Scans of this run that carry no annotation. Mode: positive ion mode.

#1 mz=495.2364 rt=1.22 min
tall	259.1150,261.1230
medium	260.1178,136.0746,262.1262,107.0490

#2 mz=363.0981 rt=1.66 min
tall	299.1030,363.1022,171.0560
medium	300.1068,281.0923,317.1113,196.0935,267.1324,316.1071,125.0690

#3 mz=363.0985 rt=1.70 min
tall	299.1032,363.1021,171.0557
medium	300.1058,281.0917,317.1139,125.0679,196.0942,267.1324,316.1040

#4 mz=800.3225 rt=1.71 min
tall	280.0963,540.2112
medium	540.7131,345.0743,410.1531,541.2114,363.0854,281.0992
short	410.6552,605.1925

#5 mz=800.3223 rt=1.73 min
tall	280.0967,540.2122
medium	540.7143,345.0752,410.1543,541.2128,363.0860,281.0987
short	605.1923,410.6543

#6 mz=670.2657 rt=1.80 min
tall	280.0970,410.1542,410.6563
medium	299.0909,281.0822,477.1996,317.1025,261.1246,495.2147

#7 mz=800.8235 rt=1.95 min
tall	280.0967,540.2117
medium	540.7139,410.1544,281.0991,541.2128
short	410.6559,283.1057

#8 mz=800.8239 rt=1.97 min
tall	280.0966
medium	540.2119,540.7130,281.0996,410.1547
short	541.2139,283.1051,410.6554

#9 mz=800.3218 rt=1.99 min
tall	280.0965,540.2132
medium	540.7144,410.1554,541.2139,281.0994
short	410.6562,283.1046,345.0752

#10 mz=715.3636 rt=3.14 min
tall	313.1069,295.0952,505.2314,331.1163,523.2422
medium	506.2365,314.1105,332.1197,296.1012,267.1015

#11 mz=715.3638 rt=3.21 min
tall	313.1067,295.0960,331.1172,505.2334,523.2423,506.2355
medium	296.1003,332.1209,314.1082,524.2487

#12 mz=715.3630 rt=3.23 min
tall	313.1073,295.0964,505.2333,331.1178,523.2436
medium	506.2369,314.1088,296.0994,524.2477,332.1180

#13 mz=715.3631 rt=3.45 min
tall	313.1076,295.0964,331.1187,505.2329,523.2433,506.2370
medium	296.1007,314.1107,332.1202,524.2444

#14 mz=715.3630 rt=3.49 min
tall	313.1070,295.0963,331.1171,505.2323,523.2432
medium	506.2372,296.0989,314.1115,84.9597,332.1215

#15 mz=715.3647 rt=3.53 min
tall	313.1062,295.0958,505.2321,331.1175,523.2427
medium	506.2348,314.1101,296.1002,524.2449,332.1218

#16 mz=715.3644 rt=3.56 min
tall	313.1067,295.0959,505.2324,331.1169,523.2426
medium	506.2352,296.0985,314.1092,332.1209,84.9599

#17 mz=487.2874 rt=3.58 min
tall	211.1438,277.1540
medium	212.1465,136.0750,245.1274,183.1495
short	86.0965,278.1569,70.0649,107.0489

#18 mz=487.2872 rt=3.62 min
tall	211.1438,277.1542
medium	212.1462,136.0756,245.1281,183.1489
short	86.0966,278.1583

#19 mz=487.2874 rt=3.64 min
tall	211.1438,277.1544
medium	212.1474,136.0753,245.1276,183.1490
short	278.1577,86.0963,107.0489

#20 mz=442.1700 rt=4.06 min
tall	198.0525,267.1102,245.1285
medium	199.1300,233.1260,199.0545,268.1128,197.1276
short	120.0805

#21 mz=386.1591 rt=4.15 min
tall	264.1015
medium	301.0856,283.0742,319.0973,245.1283,265.1042,120.0812,140.0681

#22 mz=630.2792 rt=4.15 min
tall	264.1015,386.1616
medium	386.6639,265.1046
short	387.1655,245.1268

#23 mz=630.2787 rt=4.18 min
tall	264.1016,386.1623
medium	386.6638,265.1050
short	387.1674

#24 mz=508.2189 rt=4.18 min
tall	267.1100,264.1019
medium	268.1131

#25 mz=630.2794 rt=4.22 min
tall	264.1012,386.1612
medium	386.6631,265.1040
short	245.1289,387.1624

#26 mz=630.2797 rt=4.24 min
tall	264.1020,386.1622
medium	386.6641,265.1051
short	245.1289,387.1646

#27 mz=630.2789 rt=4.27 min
tall	264.1020,386.1620
medium	386.6631,265.1042
short	387.1657,245.1288,389.1698

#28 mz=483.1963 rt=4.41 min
tall	239.0786
medium	237.1204,240.0823,245.1283

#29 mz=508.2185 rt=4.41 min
tall	267.1097,264.1011
short	268.1131,245.1276,265.1048,386.1611

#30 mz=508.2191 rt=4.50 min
tall	267.1097,264.1012
short	268.1140,265.1052,386.1625,245.1265

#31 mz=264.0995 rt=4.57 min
tall	262.0968,264.1006,217.0752
medium	219.0910,218.0788
short	120.0799,199.0618,169.0574,120.0458,91.0543

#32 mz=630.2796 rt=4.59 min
tall	264.1011,386.1617
medium	386.6626,265.1034
short	245.1286,388.1654,387.1649

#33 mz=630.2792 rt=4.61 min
tall	264.1015,386.1611
medium	386.6636,265.1028
short	387.1638,245.1295

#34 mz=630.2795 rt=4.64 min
tall	264.1011,386.1606
medium	386.6626,265.1046,245.1296
short	387.1623

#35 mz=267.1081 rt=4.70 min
tall	267.1099,182.0490
medium	181.0755,134.0463,257.1223
short	130.0643,123.1159

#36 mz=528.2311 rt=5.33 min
tall	243.0871,130.0652
medium	286.1545,244.0898
short	287.1605

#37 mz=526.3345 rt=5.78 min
tall	130.0652,300.1706
medium	301.1741,131.0683
short	227.1759

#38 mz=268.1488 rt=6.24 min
tall	268.1516
medium	225.0679,153.9955,142.0470,172.0065

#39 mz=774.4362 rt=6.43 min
tall	529.2782,511.2685,493.2568,467.2796,240.1271,258.1369,530.2815
medium	512.2713,276.1489,494.2621

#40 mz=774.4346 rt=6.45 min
tall	529.2784,511.2678,467.2786,493.2583,240.1262,258.1376,530.2825
medium	276.1479,512.2719,494.2624

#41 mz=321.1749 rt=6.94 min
tall	321.1780
medium	224.1249,319.1413,210.1594

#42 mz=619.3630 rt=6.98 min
tall	321.1784
medium	322.1820,224.1255
short	323.1832

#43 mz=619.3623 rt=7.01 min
tall	321.1780
medium	322.1820,224.1245

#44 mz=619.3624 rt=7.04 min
tall	321.1779
medium	322.1816,224.1249

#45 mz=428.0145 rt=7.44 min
tall	144.0441,292.0060,273.0324
medium	303.0111,145.0469,266.9892,285.0006,301.0114,346.9995,129.9947

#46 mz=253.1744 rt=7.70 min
tall	253.1767,207.1122
medium	139.0510,181.0765,209.0694
short	94.0285,122.0243,112.0384,208.1135,144.0438

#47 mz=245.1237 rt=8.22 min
tall	197.0940,226.0961,245.1261,198.0982
medium	196.0863,120.0799,182.0702,154.0733,227.0998,183.0770

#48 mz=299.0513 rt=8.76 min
tall	299.0542,181.0128
medium	271.0610,145.0263
short	119.0486

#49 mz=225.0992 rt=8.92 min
tall	225.1014,91.0539,206.0833,207.0905,169.0757
medium	208.0936

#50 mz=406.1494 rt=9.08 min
tall	105.0695,286.0949,346.1235,121.0643
medium	106.0729,119.0487,153.0303,124.9896,406.1523,226.0664

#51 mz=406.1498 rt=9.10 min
tall	105.0695,286.0960,346.1248,121.0642
medium	226.0675,119.0490,124.9901,106.0730,185.0129,153.0317

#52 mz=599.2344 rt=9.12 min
tall	105.0697,406.1531,226.0675,406.6552,286.0953,166.0383,387.1777,121.0645
medium	175.0430,211.0867

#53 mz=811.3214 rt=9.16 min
tall	409.1615,425.1558,410.1651
medium	426.1591
short	411.1675

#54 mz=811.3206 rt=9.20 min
tall	409.1631,425.1571,410.1663
medium	426.1595
short	411.1684,119.0492

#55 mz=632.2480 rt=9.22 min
tall	246.0800,105.0698,198.2211,387.1794
medium	121.0647,244.2264,247.0837,106.0729,267.1225,388.1841

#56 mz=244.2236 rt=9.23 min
tall	198.2206
medium	244.2265,199.2241,171.0658
short	83.0856,198.0769

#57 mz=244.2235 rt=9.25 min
tall	198.2206
medium	244.2262,199.2244,83.0853

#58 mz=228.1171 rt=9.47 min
tall	217.1129,208.1074,140.0379
medium	158.0477,209.1013,226.1181,163.0167

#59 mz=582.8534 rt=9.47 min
tall	395.2328,582.8578,404.2383,395.7342,404.7408
medium	396.2352,376.2585,405.2389

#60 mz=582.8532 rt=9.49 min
tall	395.2323,404.2383,582.8581,395.7336,404.7396
medium	396.2363,405.2419
short	376.2592,396.7364

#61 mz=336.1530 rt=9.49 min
tall	136.0518,336.1564,124.1115
medium	138.0486,123.1160,242.1381,217.1123
short	137.0557,125.1151

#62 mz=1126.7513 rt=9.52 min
tall	376.2592,751.5107,377.2624
medium	752.5141

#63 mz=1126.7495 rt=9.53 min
tall	376.2594,751.5112,377.2628
medium	752.5147

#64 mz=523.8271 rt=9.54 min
tall	395.2327,404.2390,395.7352,404.7384
medium	396.2360,405.2431

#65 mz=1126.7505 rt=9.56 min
tall	376.2593,751.5106,377.2621
medium	752.5140
short	394.2696

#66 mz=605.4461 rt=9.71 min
tall	270.2417,224.2367,182.0805,336.2163,136.0751,165.0541
medium	271.2453,225.2400,337.2193,183.0838

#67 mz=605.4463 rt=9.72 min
tall	270.2419,224.2364,182.0806,336.2159,136.0751,165.0540
medium	271.2448,225.2396,314.1716,337.2191

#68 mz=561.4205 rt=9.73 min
tall	270.2421,224.2366,166.0856,292.1902,120.0803
medium	271.2458,225.2402,293.1935
short	167.0887,109.1012

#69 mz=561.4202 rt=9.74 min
tall	270.2420,224.2367,166.0856,292.1898,120.0803
medium	271.2454,225.2402,293.1935,167.0890
short	95.0855

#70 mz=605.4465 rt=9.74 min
tall	270.2422,224.2365,182.0802,336.2164,314.1721,136.0751,165.0538
medium	271.2457,225.2404,337.2189

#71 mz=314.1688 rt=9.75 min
tall	314.1718
medium	271.0849,243.0895
short	188.0674

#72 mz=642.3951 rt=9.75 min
tall	270.2420,224.2363,376.2592,119.0485
medium	271.2456,237.1117,225.2413,355.1539,377.2614,373.1758

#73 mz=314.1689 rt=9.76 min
tall	314.1722
medium	271.0860,298.0477,188.0669
short	299.0790

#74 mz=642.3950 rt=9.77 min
tall	270.2417,224.2363,376.2591,119.0487,271.2458
medium	225.2399,237.1108,377.2615,373.1739,317.1149

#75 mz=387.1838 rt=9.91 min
tall	175.0147,119.0486,331.1299
medium	105.0697,83.0490,267.1219,332.1320,91.0538,231.0779,275.0678

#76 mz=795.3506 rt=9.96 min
tall	409.1739
medium	410.1783,795.3606
short	411.1976

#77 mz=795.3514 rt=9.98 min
tall	409.1741
medium	410.1772,795.3576
short	411.1920

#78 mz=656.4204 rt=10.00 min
tall	331.1296,387.1923,270.2415,224.2365,175.0151
medium	388.1960,332.1340,275.0671,656.4250,231.0776

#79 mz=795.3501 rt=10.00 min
tall	409.1718,410.1771
medium	795.3606

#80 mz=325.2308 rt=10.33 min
tall	167.0596,185.0701,280.1439,325.2341,268.2627
medium	213.0657,195.0546,168.0627,281.1467,186.0728

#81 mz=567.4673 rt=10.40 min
tall	284.2578,238.2523
medium	284.2218,132.1013,285.2616,239.2555,86.0963
short	95.0853,109.1006,81.0695

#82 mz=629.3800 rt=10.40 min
tall	284.2575,238.2522
medium	285.2607,346.1330,239.2553,348.1309
short	95.0854,109.1010

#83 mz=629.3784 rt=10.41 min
tall	284.2575,238.2523
medium	285.2611,346.1331,239.2557,348.1303
short	109.1009,95.0855

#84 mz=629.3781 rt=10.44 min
tall	284.2577,238.2522
medium	285.2609,346.1335,239.2554,348.1306
short	95.0855

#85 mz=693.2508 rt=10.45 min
tall	346.1329,348.1302,347.1364
medium	349.1333,254.0933,212.0835,350.1268,693.2557
short	256.0906

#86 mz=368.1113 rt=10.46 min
tall	332.1381,334.1360
medium	333.1421,296.1623,368.1133,275.0670
short	276.0741,260.0437,218.1184,190.1207

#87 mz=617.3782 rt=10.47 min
tall	226.2520,272.2572
medium	346.1324,273.2604,227.2551,348.1300

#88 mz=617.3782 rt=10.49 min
tall	272.2576,226.2522
medium	346.1329,273.2611,227.2557,348.1297

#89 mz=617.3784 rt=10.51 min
tall	272.2577,226.2521
medium	346.1326,273.2610,227.2554,348.1299

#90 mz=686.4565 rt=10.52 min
tall	119.0853,415.2115,226.2526,135.0800,272.2573
medium	340.1884,416.2144,281.1367,120.0887,227.2561

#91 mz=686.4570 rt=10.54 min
tall	119.0852,415.2118,226.2528,135.0802,272.2582
medium	416.2142,281.1382,340.1884,120.0882,227.2561

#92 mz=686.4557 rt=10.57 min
tall	119.0852,415.2116,135.0803,226.2524
medium	272.2580,416.2158,120.0885,281.1381,227.2562
short	107.0853

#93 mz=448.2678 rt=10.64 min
tall	223.0995,241.1104,259.1208
medium	277.1316,224.1034,242.1141,71.9512,72.9593,209.0838,260.1230

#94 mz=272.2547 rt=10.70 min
tall	226.2520,272.2574
medium	227.2554,83.0853

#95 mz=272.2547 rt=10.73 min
tall	226.2520,272.2576
medium	227.2557,83.0855

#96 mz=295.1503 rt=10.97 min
tall	165.0175,252.2689
medium	166.0212,95.0859
short	221.0803

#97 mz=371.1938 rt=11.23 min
tall	175.0149,315.1355,371.1978
medium	351.3011,176.0177,369.3106,316.1379,231.0765,115.0856,147.1162

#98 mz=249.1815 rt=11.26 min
tall	161.0954
medium	133.0641,162.0985,176.1181,249.1815,118.0778
short	117.0682

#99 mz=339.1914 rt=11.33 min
tall	155.1423,228.1260,246.1362,166.0851,210.1163,314.1778,120.0807,339.1940,95.0848,85.1010

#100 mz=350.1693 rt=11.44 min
tall	136.0519,124.1114,350.1729,138.0487
medium	123.1155,256.1542,125.1150,137.0548
short	81.0700,115.0382

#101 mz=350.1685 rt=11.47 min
tall	136.0518,350.1728,124.1116,138.0488
medium	123.1161,137.0541,256.1533,81.0703
short	125.1149,162.0675

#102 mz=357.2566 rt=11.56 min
tall	357.2602,296.2942
short	297.2969,100.0752,95.0855,81.0701,298.3004,74.0588

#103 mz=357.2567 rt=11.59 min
tall	357.2608,296.2946
medium	297.2975
short	95.0856,100.0755,74.0604

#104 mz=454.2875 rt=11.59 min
tall	313.2731,454.2921
medium	314.2766,436.2809,282.2789,393.2409,85.1009,216.0625
short	95.0854,98.9839

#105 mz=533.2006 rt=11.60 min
tall	533.2060,533.3651

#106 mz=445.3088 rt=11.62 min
tall	445.3127
short	136.9305

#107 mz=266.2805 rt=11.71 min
tall	266.2841
medium	95.0853,81.0701
short	109.1013,83.0864,97.1006

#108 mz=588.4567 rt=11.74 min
tall	312.2896,266.2841
medium	267.2880,313.2931
short	95.0854,109.1012

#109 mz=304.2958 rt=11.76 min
tall	304.3000,91.0542
medium	212.2369
short	92.0575

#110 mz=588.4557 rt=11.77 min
tall	312.2885,266.2831,313.2922
medium	267.2864
short	95.0850,109.1002

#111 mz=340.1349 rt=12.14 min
tall	149.0229
medium	118.0491,283.1094,227.0461,150.0258,205.0860

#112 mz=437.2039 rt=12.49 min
tall	437.2073,307.1374,261.0427,298.1312,297.0638,279.0535,195.0118,279.1045
medium	204.9792,222.9902

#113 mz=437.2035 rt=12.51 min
tall	437.2080,307.1375,298.1320,261.0429,297.0647,279.0536,195.0122,279.1061,204.9803
medium	217.0531

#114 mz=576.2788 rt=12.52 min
tall	301.1406,437.2082
medium	437.7096,302.1444,251.0748
short	438.2115,307.1378,223.0434,279.1063,242.0692

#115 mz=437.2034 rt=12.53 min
tall	437.2083,307.1373,298.1323,261.0429,279.0535,279.1059,297.0643,204.9800
medium	195.0124,217.0524

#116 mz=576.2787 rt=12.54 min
tall	301.1407,437.2085
medium	437.7103,302.1440,251.0746,438.2120,307.1377
short	279.1064,223.0435,242.0695

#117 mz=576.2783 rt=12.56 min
tall	301.1401,437.2077
medium	437.7095,302.1439,251.0745
short	307.1373,438.2112,279.1062,223.0430,149.0225

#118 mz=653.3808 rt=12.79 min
tall	653.3873
medium	375.2503
short	595.3807,376.2540,313.1199

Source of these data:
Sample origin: Burkholderia
Mass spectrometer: impact
Preparation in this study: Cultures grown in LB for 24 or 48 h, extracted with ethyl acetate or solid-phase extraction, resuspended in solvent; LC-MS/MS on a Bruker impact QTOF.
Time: 48 h
Extract: ethyl acetate
Medium: LB
Data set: Burkholderia trimethoprim LB
Repository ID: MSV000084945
